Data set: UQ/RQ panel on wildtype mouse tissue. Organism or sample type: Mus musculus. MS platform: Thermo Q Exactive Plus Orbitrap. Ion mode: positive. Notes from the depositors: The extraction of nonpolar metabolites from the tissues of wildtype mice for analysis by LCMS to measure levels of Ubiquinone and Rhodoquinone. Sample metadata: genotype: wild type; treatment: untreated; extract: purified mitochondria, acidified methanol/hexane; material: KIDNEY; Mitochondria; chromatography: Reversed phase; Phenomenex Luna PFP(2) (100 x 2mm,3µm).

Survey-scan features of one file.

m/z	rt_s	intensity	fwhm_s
850.608	274	3.0e5	6
712.586	274	2.7e5	4
772.599	274	2.6e5	8
630.543	274	2.2e5	4
696.463	274	2.1e5	2
702.427	274	2.0e5	4
723.496	275	2.7e6	3
719.544	275	1.4e6	5
677.510	275	1.2e6	3
718.539	275	8.6e5	3
980.279	275	6.7e5	7
672.555	275	5.8e5	2
714.599	275	3.6e5	8
773.596	275	2.4e5	10
693.544	276	5.2e6	3
939.831	276	1.0e6	4
688.593	276	9.1e5	3
759.573	276	5.5e5	7
689.605	276	4.3e5	3
777.548	276	4.3e5	6
653.552	276	4.2e5	4
603.544	276	4.1e5	11
615.580	276	4.0e5	8
963.829	276	2.8e5	4
728.608	276	2.7e5	5
729.610	276	2.5e5	8
844.629	276	2.4e5	5
820.670	276	2.4e5	5
961.808	276	1.5e6	4
733.557	276	7.8e5	7
785.585	276	7.1e5	4
791.567	276	5.4e5	4
812.621	276	4.9e5	5
867.627	276	3.9e5	4
669.440	276	3.8e5	2
843.590	276	3.0e5	2
863.616	276	2.7e5	8
671.567	276	2.2e5	10
811.599	277	6.7e5	5
721.572	277	3.7e5	2
